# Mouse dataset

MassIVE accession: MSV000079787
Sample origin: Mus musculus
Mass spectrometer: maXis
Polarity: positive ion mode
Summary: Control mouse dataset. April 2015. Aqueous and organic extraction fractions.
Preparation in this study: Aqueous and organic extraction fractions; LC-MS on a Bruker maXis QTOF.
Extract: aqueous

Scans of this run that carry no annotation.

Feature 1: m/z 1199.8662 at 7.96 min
415.284: 100
416.286: 23
417.288: 3
433.292: 8
434.296: 2
807.573: 16
808.577: 7

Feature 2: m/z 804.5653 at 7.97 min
357.279: 26
358.282: 7
412.272: 2
413.266: 15
414.270: 4
415.283: 100
416.285: 13
431.246: 3
433.292: 9
449.255: 3
608.420: 9
608.920: 6
609.422: 3

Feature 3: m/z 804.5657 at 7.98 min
357.279: 26
358.283: 7
413.266: 12
414.268: 3
415.283: 100
416.285: 12
431.247: 3
433.292: 9
449.258: 2
608.420: 7
608.921: 5
609.420: 3

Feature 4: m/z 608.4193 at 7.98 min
135.116: 4
149.132: 5
195.138: 5
215.179: 5
221.152: 4
247.170: 5
275.198: 6
321.258: 4
339.267: 6
357.278: 100
358.280: 28
359.281: 5
395.224: 4
412.272: 5
413.236: 14
431.247: 44
432.250: 13
447.244: 5
449.257: 41
450.261: 11
467.267: 12
468.272: 4

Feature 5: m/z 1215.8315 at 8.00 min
431.252: 7
449.255: 4
821.522: 4
823.540: 100
824.541: 50
825.542: 13
826.552: 3

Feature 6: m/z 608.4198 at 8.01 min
161.132: 5
195.138: 4
201.165: 5
215.181: 5
221.150: 6
247.170: 6
261.184: 5
275.202: 5
321.260: 5
339.268: 6
357.279: 100
358.281: 31
359.284: 4
395.223: 4
413.236: 14
429.227: 5
431.247: 43
432.251: 13
447.243: 4
449.258: 44
450.260: 10
467.268: 13

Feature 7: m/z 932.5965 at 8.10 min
104.106: 16
146.980: 2
184.073: 21
357.278: 2
449.257: 2
481.231: 39
482.237: 13
524.313: 4
537.303: 2
539.305: 3
540.304: 100
541.308: 30
542.321: 39
543.326: 11
544.327: 3

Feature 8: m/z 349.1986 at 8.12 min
104.113: 12
119.095: 11
121.099: 16
127.029: 12
139.088: 11
145.032: 12
145.102: 11
149.104: 11
161.135: 11
163.074: 11
170.996: 13
177.027: 11
181.112: 12
184.111: 11
189.170: 13
192.876: 10
192.964: 11
242.131: 11
248.170: 10
258.170: 12
327.166: 10
349.196: 100

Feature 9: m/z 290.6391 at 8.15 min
104.105: 42
105.068: 9
105.109: 9
112.990: 27
118.920: 18
124.999: 32
131.000: 12
135.921: 6
136.931: 48
154.942: 19
162.946: 52
163.020: 8
163.955: 9
166.063: 12
172.950: 8
180.957: 38
184.072: 100
192.956: 24
198.968: 28
210.969: 23
240.099: 10
241.071: 7

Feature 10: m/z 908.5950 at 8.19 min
104.107: 12
457.233: 27
458.237: 7
513.296: 3
516.306: 100
517.309: 25
518.317: 8

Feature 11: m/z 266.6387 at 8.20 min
98.982: 8
104.106: 44
112.991: 40
118.920: 28
123.017: 8
125.000: 32
131.000: 12
135.922: 13
136.930: 71
139.029: 8
154.941: 36
162.946: 56
163.010: 7
166.061: 19
172.955: 16
180.956: 47
181.028: 8
184.072: 100
192.958: 22
198.966: 17
210.967: 20
228.981: 13

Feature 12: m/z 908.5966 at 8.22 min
104.107: 14
457.233: 30
458.232: 7
516.305: 100
517.308: 29
518.317: 9

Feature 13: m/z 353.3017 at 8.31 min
105.068: 37
107.086: 20
117.076: 15
119.086: 20
121.098: 28
133.101: 25
136.932: 18
147.116: 23
154.941: 23
157.103: 18
161.133: 31
169.105: 18
184.073: 14
199.144: 17
229.160: 16
229.197: 18
241.191: 19
319.192: 19
334.307: 20
335.315: 17
337.206: 15
353.303: 100

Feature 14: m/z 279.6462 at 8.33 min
98.983: 9
104.106: 21
110.974: 13
112.990: 18
118.920: 23
124.999: 56
128.985: 5
130.025: 6
135.923: 8
136.930: 29
139.031: 6
154.941: 10
162.946: 27
166.061: 18
180.957: 19
181.026: 21
184.072: 100
192.956: 9
198.968: 7
210.967: 7
239.100: 6
240.099: 23

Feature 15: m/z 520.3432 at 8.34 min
104.106: 2
125.000: 17
184.076: 100
185.077: 20
186.078: 3
337.273: 3
479.312: 2
520.339: 4

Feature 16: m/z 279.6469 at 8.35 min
98.983: 15
104.106: 17
110.975: 11
112.991: 20
118.919: 24
124.999: 73
135.924: 7
136.931: 33
154.942: 19
162.946: 41
163.014: 6
163.952: 6
166.062: 38
172.951: 7
180.958: 34
181.025: 26
184.073: 100
192.957: 8
198.968: 9
210.968: 10
216.978: 6
240.100: 34

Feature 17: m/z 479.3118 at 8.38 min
104.106: 24
107.085: 5
109.100: 5
121.100: 5
123.114: 4
125.000: 11
133.097: 4
135.114: 4
137.059: 9
147.117: 5
149.095: 6
161.132: 4
184.073: 89
240.099: 5
258.107: 4
299.258: 7
306.277: 8
337.273: 100
338.276: 34
401.308: 4
464.315: 7
479.312: 84

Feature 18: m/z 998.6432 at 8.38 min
146.982: 8
184.073: 15
337.273: 4
483.247: 27
484.250: 7
520.340: 11
521.345: 3
542.322: 100
543.324: 24
544.328: 7

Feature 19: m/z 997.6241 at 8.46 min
104.107: 7
184.073: 18
502.329: 4
520.341: 100
521.343: 24
522.345: 5
542.321: 3

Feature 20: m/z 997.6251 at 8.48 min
104.107: 9
184.074: 19
502.330: 5
520.341: 100
521.343: 28
522.346: 5
542.322: 3

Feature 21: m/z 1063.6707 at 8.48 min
104.107: 29
184.074: 66
185.077: 4
483.249: 15
484.252: 4
502.329: 5
503.332: 2
520.341: 100
521.344: 28
522.345: 5
526.330: 4
534.358: 2
542.322: 38
543.325: 10
544.341: 85
545.344: 25
546.345: 4
1061.652: 6
1063.673: 27

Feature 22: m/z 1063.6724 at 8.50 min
104.107: 21
184.074: 43
185.076: 2
483.249: 3
502.330: 5
520.342: 100
521.344: 23
522.345: 4
526.329: 4
542.322: 8
543.327: 3
544.342: 89
545.344: 22
546.346: 4
1063.674: 33

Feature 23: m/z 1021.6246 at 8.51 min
104.107: 12
184.074: 43
185.076: 3
496.338: 5
502.327: 5
520.341: 100
521.344: 27
522.346: 5
526.327: 2
542.321: 4
544.341: 46
545.342: 15
546.342: 3
566.319: 2
568.338: 2

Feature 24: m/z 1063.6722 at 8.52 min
104.106: 21
184.074: 50
185.076: 3
496.340: 3
502.328: 5
520.341: 100
521.343: 22
522.344: 4
526.329: 4
542.321: 2
544.341: 92
545.343: 25
546.345: 4
568.339: 4
1063.673: 29

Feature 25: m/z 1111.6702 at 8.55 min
104.106: 29
184.074: 60
185.076: 3
507.249: 3
526.328: 6
542.319: 4
544.340: 100
545.342: 30
546.344: 5
550.328: 5
551.333: 2
566.320: 5
568.340: 95
569.343: 32
570.346: 6
590.320: 4
1111.671: 21

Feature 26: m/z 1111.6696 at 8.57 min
104.107: 32
105.109: 3
184.073: 57
185.076: 3
483.248: 3
507.249: 6
520.338: 3
526.329: 5
531.247: 4
542.322: 6
544.340: 98
545.343: 33
546.346: 6
550.329: 5
558.353: 3
566.321: 11
567.325: 4
568.340: 100
569.343: 31
570.346: 6
590.323: 6
1111.671: 22

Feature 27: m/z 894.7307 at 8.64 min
104.106: 6
184.071: 10
313.282: 4
381.318: 2
459.250: 3
460.250: 2
462.293: 2
478.333: 3
496.331: 4
497.338: 2
502.292: 3
518.315: 7
519.325: 5
520.334: 4
521.320: 2
542.321: 3
566.326: 4
567.318: 2
568.329: 3
876.697: 3
892.711: 3
894.730: 100

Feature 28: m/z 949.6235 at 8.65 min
104.106: 8
184.073: 19
478.328: 5
496.340: 100
497.342: 26
498.345: 4

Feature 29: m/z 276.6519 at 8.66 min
98.986: 11
104.105: 48
112.992: 26
118.920: 19
118.941: 11
130.023: 12
135.921: 12
136.929: 52
154.941: 12
158.036: 25
162.944: 22
163.959: 13
166.061: 18
180.907: 11
180.953: 44
184.072: 100
192.954: 29
198.967: 23
210.969: 16
216.975: 18
228.982: 15
237.989: 11

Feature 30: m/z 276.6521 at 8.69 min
104.107: 66
112.991: 54
118.920: 14
124.999: 22
130.997: 20
136.930: 92
149.012: 16
158.032: 14
162.947: 59
172.953: 16
180.957: 39
184.073: 100
192.955: 53
198.967: 16
199.941: 16
201.094: 14
210.965: 17
226.016: 19
228.978: 14
240.095: 19
252.930: 15
255.224: 16

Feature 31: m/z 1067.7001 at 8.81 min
104.106: 11
184.074: 100
185.076: 6
258.111: 2
485.265: 3
496.336: 5
504.343: 3
520.337: 6
521.343: 2
522.354: 39
523.357: 11
528.346: 3
544.337: 14
545.343: 6
546.355: 55
547.358: 21
548.359: 4
568.337: 3
570.352: 3
1065.681: 5
1067.700: 15

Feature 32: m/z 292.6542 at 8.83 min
104.107: 41
112.990: 27
118.921: 11
125.000: 31
135.118: 8
136.930: 51
154.941: 20
162.945: 49
164.980: 8
166.061: 9
180.958: 28
181.029: 9
184.072: 100
185.079: 12
192.957: 11
198.965: 13
210.968: 14
240.032: 9
240.098: 9
247.101: 12
254.992: 8
258.045: 8

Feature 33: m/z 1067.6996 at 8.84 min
104.106: 13
184.073: 100
185.076: 5
485.264: 4
496.340: 9
497.343: 5
504.342: 3
520.337: 11
521.339: 5
522.353: 50
523.359: 16
524.353: 5
544.336: 26
545.339: 14
546.354: 68
547.358: 22
568.333: 7
569.339: 5
570.353: 4
590.327: 6
1065.689: 7
1067.698: 22

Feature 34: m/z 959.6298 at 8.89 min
104.106: 8
184.073: 26
339.289: 11
340.294: 3
462.298: 3
480.308: 12
481.310: 2
504.344: 4
522.355: 100
523.358: 28
524.360: 5

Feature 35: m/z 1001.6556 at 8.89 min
104.107: 8
184.074: 18
480.342: 4
482.359: 2
504.345: 3
522.356: 100
523.359: 22
524.360: 4
544.338: 2

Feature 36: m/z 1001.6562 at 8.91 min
104.106: 7
184.073: 18
480.345: 6
482.358: 2
504.345: 3
522.356: 100
523.359: 25
524.361: 5

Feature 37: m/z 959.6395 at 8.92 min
104.106: 9
184.073: 23
339.289: 4
480.311: 4
504.344: 5
522.356: 100
523.358: 30
524.361: 5

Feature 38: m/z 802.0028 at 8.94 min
104.106: 100
105.109: 5
184.073: 24
240.101: 5
339.288: 9
475.213: 4
485.264: 14
501.225: 3
504.343: 16
505.345: 4
511.790: 7
512.297: 5
522.355: 17
523.356: 4
536.369: 5
541.329: 41
541.828: 26
542.331: 10
544.335: 15
545.337: 3
560.300: 5
802.003: 22

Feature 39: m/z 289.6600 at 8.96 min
104.107: 39
112.991: 21
118.918: 23
124.999: 42
136.931: 28
162.947: 29
166.067: 18
180.955: 20
181.028: 24
184.073: 100
192.954: 21
196.929: 42
198.967: 16
199.935: 29
201.932: 15
214.936: 23
237.993: 34
240.100: 27
256.006: 50
258.002: 18
258.042: 15
259.010: 16

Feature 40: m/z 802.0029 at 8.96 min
104.107: 100
105.110: 9
184.073: 25
240.098: 6
339.291: 9
372.182: 6
443.249: 8
485.261: 17
502.326: 15
504.343: 23
505.342: 9
511.792: 9
512.292: 6
522.354: 24
523.358: 8
541.328: 42
541.832: 20
542.334: 9
544.335: 24
545.339: 8
560.303: 6
802.006: 24

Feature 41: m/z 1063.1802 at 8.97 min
104.106: 53
105.108: 4
146.982: 3
184.074: 20
485.264: 35
486.266: 7
496.337: 3
504.343: 4
522.354: 44
523.358: 9
536.368: 6
541.328: 5
541.833: 3
542.327: 4
544.338: 100
545.338: 19
546.354: 13
802.008: 10
802.502: 6
803.000: 3
978.558: 4
1063.177: 11

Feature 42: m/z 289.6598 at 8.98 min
104.108: 27
112.990: 32
118.917: 23
124.998: 19
136.930: 47
162.947: 30
180.958: 31
184.072: 100
185.075: 16
186.990: 19
192.959: 22
196.929: 26
198.093: 18
199.937: 18
201.935: 16
206.923: 19
237.992: 33
239.993: 16
240.098: 39
252.954: 22
256.005: 37
274.006: 18

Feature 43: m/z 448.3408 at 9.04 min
93.069: 7
107.085: 11
109.100: 9
119.083: 12
131.083: 8
133.104: 8
137.058: 8
144.097: 8
147.116: 15
149.095: 9
149.133: 9
157.049: 13
161.137: 7
163.151: 6
164.077: 8
177.093: 7
184.074: 9
187.147: 8
203.139: 10
430.309: 8
445.350: 8
448.343: 100

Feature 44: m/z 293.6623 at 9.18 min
104.105: 31
105.068: 12
110.975: 13
112.990: 25
118.919: 35
120.090: 24
124.998: 30
131.001: 15
136.931: 56
154.940: 50
158.044: 13
162.947: 55
166.062: 20
180.960: 30
184.074: 100
192.957: 43
198.963: 14
210.966: 44
222.159: 12
250.253: 11
254.112: 12
278.247: 85

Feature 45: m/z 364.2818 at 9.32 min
97.993: 3
107.088: 4
109.102: 5
117.071: 4
123.041: 18
135.031: 4
137.060: 4
151.089: 3
152.086: 3
181.109: 3
222.162: 3
239.136: 9
241.150: 3
257.145: 6
268.097: 3
275.153: 4
302.107: 4
307.263: 7
347.260: 4
362.271: 4
362.312: 5
364.284: 100

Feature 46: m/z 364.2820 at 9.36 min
123.042: 13
123.114: 5
135.118: 8
136.928: 6
138.064: 8
150.141: 5
151.079: 5
153.005: 7
184.116: 6
184.954: 5
189.124: 5
190.160: 5
223.153: 6
257.139: 6
264.275: 6
292.117: 6
301.135: 5
306.272: 7
307.261: 23
344.120: 5
362.337: 12
364.282: 100

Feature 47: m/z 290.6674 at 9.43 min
95.083: 14
104.106: 21
112.990: 17
118.919: 23
120.079: 13
128.065: 14
136.930: 39
145.942: 13
162.948: 23
163.013: 25
180.958: 16
181.965: 14
184.073: 100
192.955: 16
198.970: 20
208.082: 15
210.966: 25
216.984: 13
218.134: 14
240.141: 14
249.174: 13
252.155: 14

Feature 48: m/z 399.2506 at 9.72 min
93.071: 13
123.047: 13
130.059: 24
131.002: 15
135.116: 13
151.074: 25
156.085: 11
161.132: 16
169.122: 11
177.162: 14
189.004: 13
201.165: 11
202.136: 11
207.133: 14
230.206: 14
266.126: 12
301.197: 11
317.177: 14
335.189: 13
339.216: 16
357.240: 13
399.252: 100

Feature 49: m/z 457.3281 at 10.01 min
107.082: 9
119.084: 7
121.104: 6
133.100: 11
149.130: 5
151.076: 7
165.089: 9
176.162: 5
185.132: 6
187.145: 7
189.162: 5
201.163: 6
203.143: 6
219.138: 5
221.157: 5
229.190: 5
313.272: 5
321.280: 6
438.302: 5
441.332: 5
455.313: 6
457.327: 100

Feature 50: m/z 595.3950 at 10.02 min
97.024: 23
121.099: 19
123.043: 51
133.064: 17
141.019: 16
146.978: 16
147.041: 17
167.031: 16
184.071: 100
191.180: 17
267.273: 15
311.221: 20
327.074: 21
403.357: 78
404.361: 18
421.360: 16
427.354: 24
430.288: 19
451.323: 17
592.409: 16
593.374: 19
595.394: 51

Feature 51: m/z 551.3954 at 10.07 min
112.027: 24
131.001: 47
149.012: 21
184.074: 27
197.118: 67
206.124: 27
223.048: 16
243.142: 51
245.224: 6
263.236: 13
319.194: 44
320.197: 8
337.205: 61
338.208: 7
355.213: 7
369.336: 10
374.258: 100
374.759: 48
375.259: 17
393.228: 7
523.270: 9
549.248: 7

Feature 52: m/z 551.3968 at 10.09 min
109.101: 7
112.027: 24
131.001: 44
149.011: 16
184.073: 19
197.118: 50
198.123: 5
206.124: 35
223.050: 10
243.142: 46
244.143: 5
245.226: 5
263.236: 24
319.193: 40
320.199: 10
337.204: 62
338.207: 10
369.336: 7
374.258: 100
374.759: 51
375.261: 15
393.230: 10

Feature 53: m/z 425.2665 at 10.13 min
95.084: 8
107.084: 7
119.086: 6
123.115: 5
133.101: 7
135.116: 5
145.101: 6
147.115: 9
149.133: 8
159.116: 5
173.135: 6
187.145: 6
189.164: 7
191.178: 5
201.163: 8
215.177: 8
243.206: 5
255.206: 6
257.227: 7
269.227: 6
423.361: 11
425.266: 100

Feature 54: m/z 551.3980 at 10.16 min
95.085: 3
109.101: 3
123.117: 3
131.001: 28
149.011: 8
184.073: 12
197.119: 39
206.124: 14
223.049: 3
243.141: 13
263.236: 8
319.195: 36
320.198: 9
337.205: 47
337.273: 5
338.207: 10
355.216: 4
374.258: 100
374.759: 41
375.260: 12
375.761: 3
393.231: 6

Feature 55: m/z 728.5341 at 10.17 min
131.001: 4
197.119: 14
206.124: 4
243.143: 7
263.237: 3
319.195: 8
337.205: 10
337.273: 3
338.208: 2
374.260: 100
374.761: 61
375.261: 15
375.761: 3
376.255: 3
377.267: 46
378.269: 5
393.231: 4

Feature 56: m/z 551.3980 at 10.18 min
104.106: 5
112.028: 5
123.116: 5
131.001: 42
137.130: 5
149.012: 12
184.073: 28
197.118: 53
206.124: 17
223.048: 5
243.143: 13
263.236: 11
319.195: 61
320.197: 9
337.205: 61
337.272: 8
338.208: 17
355.216: 6
374.258: 100
374.759: 55
375.261: 13
393.230: 8

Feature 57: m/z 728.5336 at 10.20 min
131.001: 4
197.119: 14
206.124: 4
243.143: 8
263.237: 3
319.195: 9
337.205: 9
337.274: 3
374.260: 100
374.760: 61
375.261: 16
375.761: 3
376.255: 3
377.267: 52
378.269: 5
393.230: 3

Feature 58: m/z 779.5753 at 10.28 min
130.999: 4
191.179: 6
197.118: 14
203.179: 5
206.126: 8
243.142: 6
263.235: 5
319.194: 9
337.205: 14
338.209: 5
355.214: 3
374.258: 100
374.759: 47
375.260: 14
375.762: 4
376.251: 4
393.230: 11
403.305: 4
416.291: 5
416.799: 3
425.296: 3
439.354: 3

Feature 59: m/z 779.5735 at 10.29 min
131.002: 3
135.120: 3
191.179: 4
197.119: 13
206.124: 7
221.116: 2
243.142: 7
263.236: 3
319.194: 10
337.203: 18
337.270: 3
338.209: 3
355.216: 2
374.257: 100
374.759: 42
375.258: 14
375.762: 5
393.229: 9
394.238: 3
403.305: 3
416.294: 3
425.299: 4

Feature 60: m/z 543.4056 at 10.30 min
95.082: 16
104.105: 48
123.118: 14
131.000: 13
184.073: 100
197.117: 40
207.067: 36
263.241: 16
303.215: 21
319.195: 24
321.227: 29
322.227: 27
337.203: 24
339.240: 12
366.269: 12
366.770: 17
367.272: 23
368.254: 27
368.757: 14
374.250: 21
395.261: 30
469.296: 15

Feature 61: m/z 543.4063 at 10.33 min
104.039: 13
104.105: 24
131.000: 26
184.073: 100
197.119: 33
206.122: 14
235.152: 14
243.144: 17
263.234: 17
303.217: 38
319.191: 45
321.227: 42
325.201: 13
337.202: 36
368.257: 51
368.760: 35
374.254: 58
374.757: 36
375.253: 16
395.261: 22
396.263: 14
485.265: 19

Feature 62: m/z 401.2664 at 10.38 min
117.070: 25
121.100: 25
129.019: 62
131.000: 62
131.086: 43
142.075: 36
145.097: 38
147.114: 23
148.082: 27
159.114: 35
185.078: 45
188.105: 65
199.145: 26
213.117: 37
227.178: 23
228.138: 53
239.177: 26
241.196: 23
331.178: 24
359.181: 41
373.190: 54
401.267: 100

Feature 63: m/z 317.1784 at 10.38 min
109.097: 5
110.979: 9
119.017: 8
123.114: 6
124.999: 6
131.085: 8
140.013: 6
145.104: 6
149.058: 7
155.070: 5
178.072: 5
189.143: 6
209.086: 9
213.133: 7
227.089: 7
245.109: 8
247.108: 6
249.113: 7
256.272: 5
261.121: 6
263.115: 5
317.179: 100
